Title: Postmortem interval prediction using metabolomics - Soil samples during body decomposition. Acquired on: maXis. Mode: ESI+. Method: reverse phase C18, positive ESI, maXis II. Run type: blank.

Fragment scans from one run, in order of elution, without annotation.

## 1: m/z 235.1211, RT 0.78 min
111.072:587 157.067:637 175.075:599 185.084:999 193.046:674 195.046:874 200.999:786 205.112:737 215.021:512 217.087:350 217.117:811 218.102:624 229.989:462 235.117:986

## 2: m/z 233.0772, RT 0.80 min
160.986:597 194.025:402 197.018:731 204.058:500 205.903:585 215.019:999

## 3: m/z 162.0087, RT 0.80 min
91.052:814 105.026:999 153.019:647 153.922:777

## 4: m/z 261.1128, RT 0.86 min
97.092:911 146.085:191 176.112:661 176.951:661 203.028:705 234.099:705 249.039:999 251.082:632

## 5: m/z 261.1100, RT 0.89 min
101.063:817 103.891:590 219.037:999 245.070:931

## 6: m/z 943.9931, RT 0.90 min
240.993:65 256.975:216 441.091:158 443.086:165 505.000:119 553.202:129 597.041:129 696.152:162 729.913:97 769.107:93 872.017:65 943.985:999

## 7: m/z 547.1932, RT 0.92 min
224.883:29 232.946:24 233.083:146 234.085:50 282.989:31 284.840:28 337.103:999 338.051:72 338.083:122 338.110:120 341.019:20

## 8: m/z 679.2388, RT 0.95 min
105.033:25 337.103:708 338.068:86 338.110:185 345.969:40 364.020:22 364.970:41 365.135:999 366.136:292 367.124:28 508.428:33 597.920:28 674.065:33 676.903:26

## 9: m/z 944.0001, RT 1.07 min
233.011:85 338.100:116 497.983:77 546.942:79 551.551:48 649.260:66 657.949:74 722.051:63 734.679:58 740.375:82 901.992:79 925.290:100 940.945:143 944.008:999

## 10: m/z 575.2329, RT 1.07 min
233.055:119 261.079:76 261.116:420 337.108:999 338.076:72 338.117:80 338.986:113 365.091:254 365.136:866 366.130:199 366.157:146 367.121:152 367.159:68 497.596:68

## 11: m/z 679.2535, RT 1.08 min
244.093:33 335.157:29 337.000:32 337.104:682 338.060:31 338.107:108 365.001:28 365.084:92 365.138:999 366.101:110 366.143:235 367.143:105 529.133:32 535.118:26

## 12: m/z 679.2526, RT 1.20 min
243.106:27 273.062:20 337.102:643 338.060:51 338.112:134 339.103:34 365.008:26 365.045:25 365.135:999 365.452:20 366.139:237 367.144:76

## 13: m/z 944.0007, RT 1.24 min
223.811:182 381.111:336 408.112:374 480.496:999 551.065:355 630.928:173 650.609:336 687.169:355 726.183:259 758.859:326 929.278:528

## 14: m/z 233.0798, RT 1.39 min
217.586:113 233.081:999

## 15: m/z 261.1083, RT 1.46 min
121.099:375 173.086:999 203.071:946 207.067:321 223.093:339

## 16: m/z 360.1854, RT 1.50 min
105.030:113 154.987:99 163.073:999 164.071:190 165.094:76 263.238:37 284.243:52 286.835:25 301.181:52 343.160:56

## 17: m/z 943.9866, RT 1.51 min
380.975:52 462.112:42 471.816:42 572.886:50 888.161:76 889.001:83 927.459:40 943.989:999

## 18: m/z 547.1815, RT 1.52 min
158.950:44 233.026:40 233.077:245 234.078:42 235.062:37 261.059:35 267.203:43 335.184:33 337.029:151 337.105:999 338.051:31 338.113:278 339.091:37 501.180:30

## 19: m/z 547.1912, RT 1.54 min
233.080:219 234.089:44 235.129:32 261.091:52 295.121:29 301.926:27 308.152:29 335.185:30 335.218:28 337.104:999 337.192:38 338.108:256 339.102:62 503.367:45

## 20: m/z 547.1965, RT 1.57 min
201.044:44 233.027:71 233.078:243 234.085:44 261.107:21 283.016:29 311.195:43 337.039:80 337.106:999 338.020:36 338.106:303 339.117:102

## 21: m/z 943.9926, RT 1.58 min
149.016:63 209.938:26 304.932:73 337.105:73 356.253:26 366.140:76 368.800:67 562.994:64 590.850:70 614.651:64 645.124:54 827.118:39 940.978:39 944.004:999

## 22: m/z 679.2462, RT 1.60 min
337.015:44 337.107:786 338.111:151 364.909:40 365.043:111 365.138:999 365.332:47 366.054:29 366.140:260 367.080:46 367.115:29 367.176:50 389.103:28 635.287:28

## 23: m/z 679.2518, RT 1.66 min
156.886:40 169.085:31 315.132:36 337.020:78 337.108:676 338.079:53 338.121:40 339.108:61 351.172:37 365.046:69 365.133:999 365.996:42 366.130:219 367.148:73

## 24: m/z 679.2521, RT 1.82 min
316.104:33 337.104:416 338.084:62 338.115:126 365.032:38 365.136:999 366.136:160 367.100:32 367.132:82

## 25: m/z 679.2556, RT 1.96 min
163.065:22 337.105:570 338.072:32 338.108:61 339.083:22 339.109:38 353.105:24 365.043:38 365.136:999 366.025:23 366.139:162 367.111:21 367.148:68 407.075:25

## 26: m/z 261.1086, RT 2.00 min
103.065:999 167.101:796 225.137:478 227.134:955 245.071:521

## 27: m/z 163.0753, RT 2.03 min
105.035:999 106.041:548 123.405:115

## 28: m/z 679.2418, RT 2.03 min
308.762:23 337.108:427 338.111:180 365.047:22 365.136:999 366.143:177 367.143:36 597.914:24

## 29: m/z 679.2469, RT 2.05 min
337.102:400 338.099:85 365.040:28 365.136:999 366.137:209

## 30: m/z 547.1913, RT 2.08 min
233.077:170 336.921:20 336.986:22 337.106:999 338.056:31 338.109:118 339.115:45

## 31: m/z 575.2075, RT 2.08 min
233.089:193 261.039:106 261.082:206 261.107:553 262.096:87 318.836:87 337.098:810 338.051:66 338.106:251 357.236:91 365.139:999 366.137:581 396.460:300 541.000:74

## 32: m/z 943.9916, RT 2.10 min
156.915:243 299.935:351 429.090:675 434.960:283 527.482:243 585.958:337 658.957:486 663.366:189 677.939:553 854.988:999 865.519:418 876.987:472

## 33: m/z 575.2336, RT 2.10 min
207.055:73 260.981:67 261.064:63 261.111:382 263.098:60 337.106:745 338.086:154 338.125:95 339.121:87 365.086:157 365.130:999 366.141:198 367.137:62 540.213:48

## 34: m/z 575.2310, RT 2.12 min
233.083:84 234.052:58 261.101:285 262.127:49 337.108:842 338.089:133 338.117:281 338.267:40 365.139:999 366.130:256 528.334:44 529.277:39 531.310:46 537.118:53

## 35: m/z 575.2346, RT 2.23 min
233.084:81 234.023:97 261.077:159 261.114:310 262.115:69 336.967:60 337.017:95 337.106:999 338.089:144 365.086:173 365.142:918 365.210:60 366.114:160 367.069:65

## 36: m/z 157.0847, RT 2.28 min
124.047:764 133.972:999

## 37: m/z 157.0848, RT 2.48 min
143.494:58 157.087:999

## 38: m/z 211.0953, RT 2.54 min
105.011:259 105.030:222 123.046:268 148.142:75 149.017:159 149.064:999 149.108:79 168.043:393

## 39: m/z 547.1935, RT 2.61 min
233.078:161 250.004:23 295.317:21 337.036:50 337.105:999 338.075:53 338.111:281 339.115:35

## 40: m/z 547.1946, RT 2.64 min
233.033:34 233.075:130 234.081:26 337.108:999 338.065:47 338.111:139 339.074:28

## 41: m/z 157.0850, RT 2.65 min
97.097:168 157.087:999

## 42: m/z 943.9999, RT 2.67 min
261.089:220 306.766:158 337.084:289 350.985:154 365.138:143 368.968:197 496.912:177 516.509:204 568.971:158 593.971:143 655.193:147 790.073:193 851.510:135 943.999:999

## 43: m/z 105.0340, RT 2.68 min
105.012:219 105.035:999 105.068:285

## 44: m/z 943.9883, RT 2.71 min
228.908:55 233.074:108 309.220:112 337.063:138 365.121:169 394.116:81 437.121:101 533.837:83 569.697:70 606.219:86 734.677:97 895.276:72 902.018:184 943.979:999

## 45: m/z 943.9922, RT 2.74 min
337.027:68 337.119:62 338.113:101 365.148:68 444.752:81 459.138:79 471.036:101 564.004:64 626.849:72 677.988:56 708.782:89 717.975:89 901.989:125 943.999:999

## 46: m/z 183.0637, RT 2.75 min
141.044:47 141.958:82 143.997:53 159.976:101 165.090:53 183.060:999

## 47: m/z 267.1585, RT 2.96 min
173.097:273 203.146:131 205.220:48 215.022:104 225.043:131 245.058:135 258.082:169 264.176:38 265.140:135 265.234:162 267.158:999

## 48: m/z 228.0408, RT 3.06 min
105.033:372 109.104:252 112.048:157 149.062:372 158.959:112 164.144:188 191.013:167 195.020:157 209.147:116 210.880:191 211.082:283 212.985:119 228.045:999

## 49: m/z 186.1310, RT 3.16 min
102.041:109 144.145:134 145.101:221 146.949:145 163.032:142 163.076:97 163.115:989 181.064:153 181.109:130 181.128:264 186.133:999

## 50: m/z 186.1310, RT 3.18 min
107.089:52 127.090:67 139.073:54 145.107:187 159.977:50 162.996:51 163.017:47 163.060:42 163.094:354 163.115:999 181.059:56 181.125:204 182.136:63 186.127:440

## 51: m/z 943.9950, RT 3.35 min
111.077:160 273.019:89 337.098:175 367.916:72 462.892:62 492.856:96 510.990:74 532.044:129 540.496:86 773.239:89 860.689:57 919.488:81 941.764:57 943.995:999

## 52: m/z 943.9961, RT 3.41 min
233.083:77 247.099:80 337.097:191 338.962:116 365.140:97 386.896:94 462.944:85 518.853:104 536.442:123 625.151:77 679.869:131 712.929:75 882.212:87 943.995:999

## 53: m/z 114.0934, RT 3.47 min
113.947:127 113.967:118 114.093:999

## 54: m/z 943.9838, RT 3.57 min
261.113:177 263.114:204 300.931:191 314.213:138 318.924:155 337.104:158 347.944:148 373.076:122 381.118:125 463.297:125 565.955:164 692.724:115 745.703:194 943.988:999

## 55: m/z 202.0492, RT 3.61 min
155.017:230 173.107:42 185.996:92 197.985:131 202.046:999

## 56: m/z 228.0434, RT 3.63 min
84.094:340 99.038:362 135.123:500 149.053:673 150.058:630 153.027:253 165.049:434 186.109:326 211.076:420 211.103:999 211.137:600

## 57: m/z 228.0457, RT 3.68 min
97.990:745 105.036:633 149.066:928 171.125:745 183.861:253 186.094:999 199.002:858 209.161:563 211.106:563

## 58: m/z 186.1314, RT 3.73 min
103.065:52 107.055:57 125.035:52 127.092:113 128.099:44 143.954:44 145.103:211 146.947:40 161.106:43 163.063:119 163.114:999 164.123:72 181.129:319 186.131:935

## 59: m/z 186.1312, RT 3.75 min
77.007:32 95.123:31 99.039:31 100.056:35 125.065:29 145.038:28 145.103:92 155.031:29 163.115:960 164.120:104 181.054:28 181.126:261 182.117:51 186.133:999

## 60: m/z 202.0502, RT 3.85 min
113.101:745 137.015:453 141.096:999 165.136:500 184.101:349 200.096:490
